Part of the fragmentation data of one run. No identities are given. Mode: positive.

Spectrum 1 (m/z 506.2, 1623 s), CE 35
207.1 53
217.2 129
235.0 999
236.3 116
253.1 155
287.2 151
321.0 63
339.0 912
340.2 119
357.0 221
417.2 344
418.3 90
420.1 44
442.9 132
460.6 147
461.3 97
462.2 62

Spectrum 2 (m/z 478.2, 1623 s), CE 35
235.1 328
253.1 82
339.0 999
357.1 403
442.2 162
443.0 501
460.1 77
460.9 584

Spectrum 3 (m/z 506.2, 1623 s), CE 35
207.2 45
217.1 158
235.1 999
236.2 232
253.1 164
321.0 74
338.5 81
339.1 918
340.1 228
357.0 214
358.0 53
442.8 154
460.8 59
461.9 52

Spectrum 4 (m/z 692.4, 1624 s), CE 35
629.3 118
647.1 999

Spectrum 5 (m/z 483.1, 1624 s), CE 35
231.1 41
291.3 130
335.3 578
353.4 49
379.2 427
395.3 253
397.2 154
401.0 62
419.0 62
437.0 47
439.3 999
465.3 43

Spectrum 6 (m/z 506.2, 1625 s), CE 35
217.1 117
235.1 739
236.2 82
253.0 133
287.1 999
288.2 98
321.1 41
339.0 685
340.2 98
357.0 154
401.3 79
417.2 399
418.3 104
442.8 103
461.1 173
462.2 50

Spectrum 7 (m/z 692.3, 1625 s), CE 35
615.3 41
629.3 150
647.1 999

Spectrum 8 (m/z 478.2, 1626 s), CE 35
235.1 310
253.1 83
339.1 999
357.1 373
442.1 139
442.8 633
460.8 647

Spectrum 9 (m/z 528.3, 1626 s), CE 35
231.0 368
248.9 635
303.1 86
310.0 999
424.2 137
454.3 54
483.4 46
495.5 50
496.2 103
509.6 65
510.4 116

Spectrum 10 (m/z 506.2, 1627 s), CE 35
207.3 49
217.2 164
235.1 886
236.2 209
253.0 148
254.1 54
287.1 557
288.1 473
289.2 248
320.9 82
339.0 999
340.0 249
357.1 227
358.1 63
402.5 49
417.4 48
418.4 100
419.4 96
442.8 181
460.9 69
462.3 57
488.4 55
489.4 42

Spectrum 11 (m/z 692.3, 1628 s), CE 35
629.3 138
647.1 999

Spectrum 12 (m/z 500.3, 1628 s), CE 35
231.0 325
248.5 214
249.1 999
266.8 61
303.2 133
321.1 63
464.5 87
481.4 70
482.7 687

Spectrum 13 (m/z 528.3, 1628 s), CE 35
213.1 44
213.9 47
231.0 609
232.2 316
248.5 338
249.2 667
250.0 422
303.1 95
304.1 79
310.0 999
311.1 820
422.7 41
424.2 60
425.2 210
483.5 48
485.4 217
511.4 123

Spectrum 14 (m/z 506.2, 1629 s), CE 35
287.1 999
288.1 111
401.2 63
417.2 120

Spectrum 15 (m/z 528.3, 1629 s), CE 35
231.1 502
249.0 821
303.1 126
309.3 332
310.1 999
311.1 46
424.2 104
482.5 40

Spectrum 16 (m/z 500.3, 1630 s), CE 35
231.0 276
248.9 999
266.6 47
303.1 85
320.9 84
464.5 56
481.9 105
482.9 478

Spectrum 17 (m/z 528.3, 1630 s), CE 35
159.4 40
231.0 528
232.1 258
249.0 885
250.1 358
304.1 88
310.0 965
311.2 999
337.3 62
424.0 87
425.1 197
485.4 61

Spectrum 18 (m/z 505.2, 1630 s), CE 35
287.1 999
401.3 71
417.3 140

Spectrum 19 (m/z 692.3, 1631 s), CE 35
629.3 151
647.1 999

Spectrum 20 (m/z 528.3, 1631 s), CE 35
231.0 436
249.0 728
303.2 88
309.3 272
310.2 999
311.1 58
424.2 112

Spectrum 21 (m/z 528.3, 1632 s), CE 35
231.1 372
232.1 275
248.3 49
249.0 606
250.1 400
303.2 82
304.1 132
310.1 999
311.1 725
342.2 45
424.4 49
425.3 183

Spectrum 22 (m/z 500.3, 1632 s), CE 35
231.0 290
249.0 999
303.1 105
321.0 76
392.7 46
482.8 629

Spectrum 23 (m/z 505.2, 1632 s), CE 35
287.1 999
401.2 75
417.3 143

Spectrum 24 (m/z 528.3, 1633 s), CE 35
231.0 509
248.9 801
249.9 51
303.1 134
309.6 583
310.2 999
311.2 75
424.1 177
483.0 51

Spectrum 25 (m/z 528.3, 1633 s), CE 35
213.1 58
230.9 448
232.0 241
248.0 41
249.0 609
250.1 432
303.3 68
304.2 107
309.5 111
310.2 899
311.2 999
320.9 52
425.0 287

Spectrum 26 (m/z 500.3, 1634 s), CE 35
231.0 319
248.5 145
249.1 999
266.6 50
303.1 98
321.1 57
392.7 40
482.4 350
483.1 376

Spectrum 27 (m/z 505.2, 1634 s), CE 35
287.1 999
401.3 85
417.3 139

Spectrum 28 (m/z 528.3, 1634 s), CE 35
159.1 44
230.9 386
232.0 306
233.1 287
248.9 844
250.0 546
251.1 599
283.1 65
303.2 67
304.2 85
305.2 79
310.1 703
311.2 875
312.1 999
322.9 86
339.0 57
347.2 44
424.2 68
425.5 130
426.3 242
484.2 69
496.4 60
498.2 66

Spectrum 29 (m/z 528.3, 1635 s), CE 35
231.0 366
248.5 97
249.1 472
303.1 82
309.9 999
424.2 91

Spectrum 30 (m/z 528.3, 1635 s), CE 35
231.0 499
232.0 231
249.0 665
250.1 363
303.1 78
304.0 94
310.1 999
311.1 748
424.1 64
425.3 160

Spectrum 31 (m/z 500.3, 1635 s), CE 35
231.0 304
249.0 999
303.1 88
320.8 92
481.8 68
482.8 611

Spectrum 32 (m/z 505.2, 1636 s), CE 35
287.1 999
401.2 77
417.3 145

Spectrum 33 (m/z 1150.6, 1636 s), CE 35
455.2 51
457.3 132
471.1 62
631.6 105
647.5 51
809.6 202
810.5 213
824.5 41
871.5 999
872.5 900
1088.3 52

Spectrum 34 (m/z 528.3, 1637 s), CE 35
231.0 431
248.3 151
249.0 672
303.2 77
309.3 201
310.1 999
311.2 53
424.2 102

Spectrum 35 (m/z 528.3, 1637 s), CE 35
231.1 475
232.1 220
248.9 837
250.0 509
301.2 43
303.2 118
304.1 80
310.1 999
311.1 878
342.1 46
359.9 42
424.2 52
425.2 132
485.3 48

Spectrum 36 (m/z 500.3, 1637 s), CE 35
231.1 275
249.0 999
266.7 43
303.1 131
321.0 55
392.8 59
464.8 49
481.5 46
482.7 625

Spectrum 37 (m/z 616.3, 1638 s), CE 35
231.0 211
249.1 60
275.3 199
276.1 490
277.0 381
290.2 54
294.0 76
319.2 65
336.0 55
338.2 120
339.1 90
340.2 98
359.1 69
377.2 65
381.1 479
382.1 45
403.9 54
422.1 46
467.0 197
527.6 42
528.2 999

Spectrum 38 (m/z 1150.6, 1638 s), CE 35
411.1 48
457.1 168
469.2 77
471.1 61
597.6 52
603.2 47
616.4 43
647.2 45
665.4 40
809.4 99
810.4 178
871.5 690
872.5 999

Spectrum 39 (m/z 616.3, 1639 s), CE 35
231.1 262
258.1 52
275.5 244
276.1 392
277.1 434
278.1 49
278.9 59
290.0 55
294.1 86
295.1 66
315.2 58
319.1 73
321.1 73
323.1 68
336.0 52
338.1 101
339.1 127
340.1 122
359.1 111
377.2 82
381.1 519
382.2 79
421.9 89
431.5 48
439.7 66
467.0 269
528.1 999
529.2 125

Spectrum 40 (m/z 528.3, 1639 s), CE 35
231.0 427
248.3 77
249.1 643
303.2 70
310.0 999
424.2 125

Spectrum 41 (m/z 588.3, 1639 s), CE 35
195.2 59
213.0 71
231.0 200
237.2 131
247.1 71
249.2 229
255.1 126
275.2 121
276.0 151
277.0 60
281.3 69
315.2 382
316.9 74
333.2 127
341.3 193
350.9 213
359.1 907
368.9 90
376.5 142
377.1 806
395.0 999
424.7 55
445.0 56
462.7 63
480.9 144
500.2 190
543.3 56
570.5 164

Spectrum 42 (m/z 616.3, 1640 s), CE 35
231.1 211
232.1 120
259.1 88
275.3 161
276.0 412
277.0 723
278.1 298
291.2 61
294.1 96
295.2 90
315.0 62
337.0 97
338.2 78
339.0 164
340.0 179
341.1 164
377.7 68
381.0 260
382.0 536
394.9 95
421.5 69
423.0 96
441.2 77
467.0 117
468.0 262
528.4 508
529.2 999
573.3 75

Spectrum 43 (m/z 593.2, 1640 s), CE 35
271.2 87
299.1 200
315.1 299
317.2 146
358.1 148
444.1 288
461.2 107
491.3 151
505.2 452
535.3 999

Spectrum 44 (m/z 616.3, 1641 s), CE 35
231.1 200
258.1 54
275.3 249
276.0 639
277.0 449
278.1 49
293.1 63
294.1 74
295.0 64
319.1 86
323.0 58
335.2 56
338.2 102
339.2 151
340.2 110
359.1 111
377.1 82
381.1 581
382.0 90
395.1 66
421.9 100
440.0 66
455.2 73
467.0 232
527.0 62
528.2 999
529.2 81
557.3 59

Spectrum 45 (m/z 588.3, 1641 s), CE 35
195.2 76
213.1 110
231.2 170
237.0 158
247.1 70
249.0 250
255.1 120
275.1 125
276.0 173
277.1 74
299.2 79
315.2 416
317.0 95
333.1 83
341.2 170
351.0 191
359.0 997
369.0 103
376.4 153
377.1 790
395.0 999
480.9 83
500.1 187
543.4 61
544.3 97
569.2 117
570.2 135
571.0 117

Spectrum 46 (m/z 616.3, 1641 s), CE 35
231.3 140
232.2 89
275.4 122
276.1 347
277.1 601
278.1 262
295.1 44
315.2 73
320.4 48
335.9 40
339.0 81
340.0 102
377.1 44
381.3 209
382.1 393
396.0 41
422.2 56
440.9 77
457.0 42
466.8 50
468.0 145
528.3 389
529.1 999

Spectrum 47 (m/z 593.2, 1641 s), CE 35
255.2 43
271.1 83
299.1 219
315.2 336
317.2 169
358.0 184
444.2 299
461.2 118
491.4 171
505.3 487
535.3 999

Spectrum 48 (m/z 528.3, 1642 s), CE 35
230.9 420
248.5 217
249.2 523
303.0 91
310.1 999
424.1 169
483.0 47
496.2 84
510.3 60

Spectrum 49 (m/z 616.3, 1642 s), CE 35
231.0 163
257.8 57
275.3 229
276.0 651
277.1 387
289.9 53
293.2 57
294.1 71
315.2 53
321.1 75
335.2 73
336.0 59
338.1 111
339.0 111
340.0 130
359.2 78
377.1 54
381.1 484
382.1 63
395.0 85
420.2 48
421.7 125
455.3 75
466.5 63
467.2 245
528.1 999
529.3 61

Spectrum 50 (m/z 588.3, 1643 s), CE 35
195.0 105
213.1 66
230.6 50
231.2 156
237.2 188
247.1 76
249.0 239
255.2 102
275.3 123
276.1 133
277.0 64
281.1 51
315.2 378
317.0 80
333.1 81
341.0 182
351.1 126
359.1 942
368.9 102
377.0 905
395.0 999
481.0 67
500.0 228
543.1 126
544.2 119
569.2 121
570.3 206
571.1 56

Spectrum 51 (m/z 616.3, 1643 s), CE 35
213.3 53
230.8 167
232.0 108
255.1 55
258.1 69
275.3 119
276.0 375
277.0 617
278.0 215
290.1 62
294.0 49
295.1 103
300.3 49
322.9 97
336.8 57
338.1 103
339.1 118
340.1 94
341.1 63
381.0 142
382.1 363
383.2 66
395.9 70
422.3 190
457.2 58
468.2 215
528.2 326
529.2 999

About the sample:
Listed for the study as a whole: Medicago truncatula, blank sample
Acquired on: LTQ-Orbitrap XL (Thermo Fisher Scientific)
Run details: cultivar: Jemalong A17; organism: Medicago truncatula; tissue: shoot
Data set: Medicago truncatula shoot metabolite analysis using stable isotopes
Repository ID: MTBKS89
